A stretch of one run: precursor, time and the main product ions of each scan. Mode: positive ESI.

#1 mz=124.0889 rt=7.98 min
- up to 10%: 107.0610	109.0636
- over 40%: 124.0864

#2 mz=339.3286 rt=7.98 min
- up to 10%: 153.1322	283.2597	309.1071	339.3289
- over 40%: 337.1024

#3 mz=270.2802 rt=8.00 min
- up to 10%: 80.9472	81.0691	125.0119	148.0804	183.0636	231.1530	252.2660
- over 40%: 270.2770

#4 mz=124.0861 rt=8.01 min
- up to 10%: 83.0513	107.0570
- over 40%: 124.0862

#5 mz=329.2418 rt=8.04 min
- up to 10%: 85.0993	95.0874	101.0593	139.1087	147.0540	186.0685	186.8797	193.1242	240.2682	268.3000	287.2702	296.8831	305.2953	308.9034	327.1059
- 10 to 40%: 286.2868	304.2910
- over 40%: 329.2456

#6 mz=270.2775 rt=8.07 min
- up to 10%: 84.0804	123.0404	159.1191	171.1164	230.1340	234.0841
- 10 to 40%: 213.1133
- over 40%: 270.2814

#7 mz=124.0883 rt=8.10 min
- up to 10%: 83.0605	84.0450	96.0797
- over 40%: 124.0870

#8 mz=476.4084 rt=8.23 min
- up to 10%: 80.9448	126.0168	169.0417	170.9658	178.1693	182.8950	250.0686	270.1215	305.1420	305.7501	307.0743	307.0998	361.1988	417.2517	473.3163	474.3248
- 10 to 40%: 249.0655
- over 40%: 476.4108

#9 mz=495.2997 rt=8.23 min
- up to 10%: 82.9457	90.9629	158.9681	184.8888	206.1385	221.0508	241.9413	242.8399	258.1183	280.8896	312.8321	379.2750	464.2163	475.3369	480.2695	480.6960
- 10 to 40%: 184.0736
- over 40%: 495.3030

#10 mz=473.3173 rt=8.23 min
- 10 to 40%: 80.9424	82.9423	125.0134	222.0982	226.9505	249.0393	303.8297	305.1191	330.9710	418.2602	429.4269	471.2811
- over 40%: 249.0733	306.1391	361.1909	417.2577	471.3325	473.3128

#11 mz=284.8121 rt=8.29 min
- over 40%: 84.0799	99.0434	109.1031	140.9566	159.0898	164.1213	174.0724	182.8976	203.0394	210.8858	216.9221	237.2143	238.8762	261.8951	265.2555	279.8997

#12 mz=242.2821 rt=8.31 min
- over 40%: 108.0777	120.0539	195.9730	201.1308

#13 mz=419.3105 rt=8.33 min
- up to 10%: 80.9323	85.1039	172.9913	186.8884	190.8997	216.9375	220.9890	230.0891	293.1754	346.7851	371.8218	402.3223	417.4288
- 10 to 40%: 278.0154
- over 40%: 419.3130

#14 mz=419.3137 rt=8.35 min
- up to 10%: 76.9321	80.9427	82.9427	90.9750	123.1172	149.1277	185.8876	189.9877	190.9018	216.9254	242.8395	244.8375	352.8025	380.1455	380.9840	417.2926
- 10 to 40%: 226.9526
- over 40%: 419.3113

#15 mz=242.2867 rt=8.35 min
- over 40%: 115.9635	150.9626	167.1522	184.8885

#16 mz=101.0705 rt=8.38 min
- up to 10%: 83.0837
- over 40%: 101.0701

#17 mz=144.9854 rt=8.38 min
- 10 to 40%: 131.9608	144.9827
- over 40%: 121.9652

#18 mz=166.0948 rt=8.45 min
- up to 10%: 83.0596	124.0548	125.0774	148.0900
- over 40%: 124.0858	166.0968

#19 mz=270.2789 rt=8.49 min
- up to 10%: 85.0979	148.0537	148.0823	171.0791	184.8896	230.1430	245.8790	265.0603
- over 40%: 270.2787

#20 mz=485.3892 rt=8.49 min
- over 40%: 80.9421	162.9083	178.8626	268.2853	269.3114	306.8441	326.2963	340.3046	352.8057	353.4184	356.1452	382.3773	395.2676	426.7379	442.2982	482.3640	482.9690	483.4105

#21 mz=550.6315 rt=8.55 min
- up to 10%: 81.0317	123.0688	183.0619	213.1119	264.1764	265.1789	298.0728	381.1591	446.7398	447.2824	467.3010	493.1819	504.6901	523.1896	532.1052	535.5181	548.4149
- over 40%: 550.6296

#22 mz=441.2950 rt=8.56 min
- up to 10%: 87.0436	126.0253	129.0538	135.0009	139.0712	168.0723	189.0035	283.8212	315.1479	315.1770	346.0969	353.0822	385.0282	394.9795	410.4754	439.2148
- 10 to 40%: 348.3582
- over 40%: 441.2971

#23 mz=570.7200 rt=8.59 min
- up to 10%: 103.0303	110.1026	117.0925	184.8676	194.0704	255.1537	284.2924	284.8163	285.2387	286.8524	287.9691	352.8132	369.7889	549.5074	549.8118	564.8826	568.5565
- over 40%: 570.7184

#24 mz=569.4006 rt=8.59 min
- 10 to 40%: 87.0441	149.1273	157.0309	326.2827	337.0776	548.3683
- over 40%: 117.0919	162.9033	184.8893	215.1411	233.1791	285.2437	331.2246	340.2946	371.2246	430.9187	482.7956	512.3898

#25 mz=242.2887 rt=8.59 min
- 10 to 40%: 191.0606	226.1668
- over 40%: 85.1007

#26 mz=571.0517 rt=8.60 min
- up to 10%: 81.0325	99.0802	117.0715	117.0900	122.1056	146.1089	157.1054	186.1131	187.1091	215.1335	267.1801	284.3067	311.2912	401.2961	568.3812	569.3861	569.4373
- over 40%: 571.0528

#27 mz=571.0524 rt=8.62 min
- up to 10%: 81.0305	81.0725	117.0910	118.0995	186.1268	228.8185	234.0128	284.8126	285.2313	286.8607	438.2592	478.3795	500.3875	568.4066	568.7292	569.2562
- 10 to 40%: 215.1455
- over 40%: 571.0552

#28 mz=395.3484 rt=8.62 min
- up to 10%: 90.9770	95.0887	152.0053	158.9529	158.9675	163.1479	188.1510	210.0975	232.0415	282.3075	335.2543	393.2077
- 10 to 40%: 133.0991	184.8909	226.9471	319.1719	346.1187
- over 40%: 395.3542

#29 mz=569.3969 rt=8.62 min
- over 40%: 81.0312	117.0899	175.1326	186.1226	186.9487	215.1441	233.1694	248.1674	285.2395	286.2408	352.8001	389.2596	427.3422	455.1780	537.7806	558.6136	563.3876	566.5709

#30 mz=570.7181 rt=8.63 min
- up to 10%: 81.0294	82.9319	83.0848	117.0906	161.0131	175.1330	185.8911	229.1456	283.2831	300.9172	311.3069	361.0840	409.2522	535.0524	568.4922	568.5576
- 10 to 40%: 186.1282
- over 40%: 570.7177

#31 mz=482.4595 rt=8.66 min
- up to 10%: 184.8901	229.2333	236.0854	264.2331	265.2415	266.2740	282.2351	419.2260	441.2899	464.3939	465.4371
- 10 to 40%: 237.2383	265.2737	282.2809	466.4639
- over 40%: 236.2379	264.2679	464.4462

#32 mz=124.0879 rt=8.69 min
- up to 10%: 83.0372	83.0590	84.0533
- over 40%: 124.0866

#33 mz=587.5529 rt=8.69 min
- up to 10%: 170.9993	175.1326	200.9507	249.8553	284.8130	299.1447	546.4225	566.5481
- 10 to 40%: 157.1253	182.9515	184.8836	228.8193	260.2139	300.1401	346.8105	558.0081	586.0416
- over 40%: 587.5516

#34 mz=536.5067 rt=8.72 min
- up to 10%: 131.1039	252.2511	256.2199	283.1184
- 10 to 40%: 82.0338	194.9974	253.2729	265.2733	281.2903	283.2828	365.1658	407.1191	506.4879	518.4911	519.5011
- over 40%: 264.2711	282.2795	536.5069

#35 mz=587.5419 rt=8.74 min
- up to 10%: 117.0938	138.0252	140.0677	158.9588	184.8830	218.0712	247.8230	269.9942	343.1761	392.6737	463.2148	464.2167	543.0123	544.9831	545.3716	584.3478
- 10 to 40%: 558.0087
- over 40%: 587.5473

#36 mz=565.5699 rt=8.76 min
- up to 10%: 158.9653	282.2381	309.3325	352.8007	356.2911	447.3866	504.3355	562.3113
- 10 to 40%: 115.0748	281.2948	283.2863	284.2897	299.3080	563.3655
- over 40%: 282.2805	310.3108	311.3123	565.5681

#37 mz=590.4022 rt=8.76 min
- up to 10%: 81.0285	90.9751	117.0936	186.1241	244.1646	284.8077	291.2287
- over 40%: 587.5515	588.5533	590.3983

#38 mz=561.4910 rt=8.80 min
- up to 10%: 245.2240	282.3273	283.2859	284.8031	559.3043	559.4313	559.4683	559.8707	561.4876
- 10 to 40%: 281.3036	299.3060	309.3234	311.3142	327.3375	559.3751	559.5220
- over 40%: 282.2802	310.3094

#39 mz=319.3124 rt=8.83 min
- up to 10%: 80.9473	82.9420	107.0720	123.0870	162.1106	169.0893	184.8548	184.8853	186.8867	218.0960	278.1367	289.2773	294.9171	307.3049	308.9036
- 10 to 40%: 182.8954
- over 40%: 319.3109

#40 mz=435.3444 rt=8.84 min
- up to 10%: 115.0665	126.0265	158.9511	170.0882	182.9964	185.8847	293.2930	294.1458	320.8637	337.1254	351.1853	388.8421	393.2975	422.3528	433.4057
- 10 to 40%: 184.8890	252.8749
- over 40%: 435.3474

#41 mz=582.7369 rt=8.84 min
- 10 to 40%: 87.0415	175.1333	206.1422	244.1670	262.2476	264.2369	302.2078	330.2275	351.2260	369.7938	380.2572	389.2645	402.7137	505.3340	545.8519
- over 40%: 81.0281	117.0898	233.1738

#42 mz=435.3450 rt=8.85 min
- up to 10%: 80.9486	135.1143	140.0509	153.1275	168.0357	216.1054	221.9785	225.0714	225.8774	239.1497	252.8753	308.9095	320.8288	320.8651	344.7737	417.1042	433.2924
- over 40%: 435.3412

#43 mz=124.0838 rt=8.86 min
- up to 10%: 83.0615	108.0643	115.9649
- over 40%: 124.0866

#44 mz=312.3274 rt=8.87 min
- up to 10%: 80.9500	137.0498	172.0352	174.0117	184.8783	184.9265	185.8851	196.0712	226.9488	228.8988	242.8500	253.1342	259.9616	290.8574
- 10 to 40%: 270.2792
- over 40%: 312.3278

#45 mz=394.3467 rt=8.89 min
- up to 10%: 80.9454	90.9743	135.1003	185.0125	186.8930	195.1270	217.1355	253.1534	323.2613	329.1685	333.2371	355.1148	364.8995	391.2681
- 10 to 40%: 134.0954	226.9530	392.2107
- over 40%: 394.3438

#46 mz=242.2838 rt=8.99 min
- up to 10%: 85.1018	90.9737	151.9784	172.9820	184.8855	228.8969	233.9012
- over 40%: 242.2866

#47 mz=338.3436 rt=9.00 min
- up to 10%: 97.1021	100.0767	140.9857	148.0849	169.0273	186.8805	208.9232	268.2910	306.2114	310.3469	313.0567	329.3196
- 10 to 40%: 320.3473
- over 40%: 338.3420

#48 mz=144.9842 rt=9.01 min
- up to 10%: 123.9642
- 10 to 40%: 131.9617	144.9809
- over 40%: 121.9654

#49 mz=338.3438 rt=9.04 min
- up to 10%: 82.0669	100.1115	124.0749	137.0548	169.0274	184.8885	198.0864	237.0987	272.9665	282.8029	297.3304	298.9533	311.2949	311.3488	320.3337	334.7253	336.0721
- over 40%: 338.3443

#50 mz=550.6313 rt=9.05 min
- up to 10%: 191.9018	200.9536	216.9097	244.9215	264.2648	280.2594	298.3489	299.3484	379.2147	403.2230	431.3439	444.7072	533.4203	547.3858	547.4265	548.1155	548.4245
- over 40%: 550.6271

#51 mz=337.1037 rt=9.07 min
- up to 10%: 117.0549	141.9438	152.0098	168.9946	169.0331	193.0882	209.0804	242.1105	254.2484	270.9590	277.1424	290.0150	295.1299	311.0671	335.1469	335.1782	335.3295
- over 40%: 337.1046

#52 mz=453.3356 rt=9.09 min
- up to 10%: 82.9466	101.0716	181.0848	184.8867	205.0448	216.9256	268.3062	270.3128	283.1233	284.8154	347.1715	436.4163	437.4098	450.4415	451.4198
- 10 to 40%: 188.0446
- over 40%: 187.0365	453.3303

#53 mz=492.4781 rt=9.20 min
- up to 10%: 90.9741	195.1428	228.2336	238.2404	242.8536	254.8663	273.1143	303.1627
- 10 to 40%: 158.9624	224.2457	237.2414	252.2652	265.2717	282.2810	474.4654
- over 40%: 236.2377	264.2688	492.4801

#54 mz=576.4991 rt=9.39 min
- up to 10%: 90.9768	109.1076	158.9638	168.0369	192.8632	205.1172	235.9672	238.9102	239.1319	245.9616	295.1239	353.2391	368.9520	491.3712	503.5349	574.3595	574.9125
- over 40%: 576.4979

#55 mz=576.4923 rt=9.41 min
- up to 10%: 87.0419	138.9051	153.0458	162.9973	169.0314	226.9512	228.1742	279.1243	509.2424	515.9987	530.9200	554.3242	563.1945	574.0366	574.3878
- 10 to 40%: 279.2371	573.4952
- over 40%: 576.4962

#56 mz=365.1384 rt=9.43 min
- up to 10%: 80.9445	82.9449	150.0538	158.9629	159.9691	163.0303	181.0865	191.0118	195.0536	252.8809	277.1396	304.2350	363.2119	363.2503	363.2685
- 10 to 40%: 90.9757	226.9470
- over 40%: 365.1353

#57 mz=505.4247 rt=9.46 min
- up to 10%: 195.1225	218.0786	237.2198	251.2563	264.2625	282.2874	309.2820	315.1202	373.3035	411.2788	458.4386	463.3031	488.4788	502.4208	503.3943
- 10 to 40%: 250.2551	503.2880
- over 40%: 505.4263

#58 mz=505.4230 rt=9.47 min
- up to 10%: 84.0797	165.1225	223.1658	224.1658	250.1921	250.2537	256.2540	279.1670	457.2459	459.2758	463.9164	488.4878	492.5002
- 10 to 40%: 503.2805
- over 40%: 505.4230

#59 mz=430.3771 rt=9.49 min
- up to 10%: 97.0986	122.0700	133.0696	137.1316	149.0997	166.0947	173.0940	205.1214	243.2038	261.1769	273.2174	305.2062	428.2632
- 10 to 40%: 81.0618	109.1028	177.0889
- over 40%: 165.0884	430.3790

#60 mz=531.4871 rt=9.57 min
- up to 10%: 81.0738	83.0888	90.9759	123.1205	158.9417	158.9667	169.0401	226.9545	227.9572	256.9593	307.1147	324.1536	341.1435	513.7889	528.1232	528.9548	529.4554
- over 40%: 531.4856

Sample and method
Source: Homo sapiens
MS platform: impact
Time: day 2
Method: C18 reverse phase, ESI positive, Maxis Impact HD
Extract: ethanol-water (9:1)
Material: feces
Clinical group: healthy
Data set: Malawi Legume Study
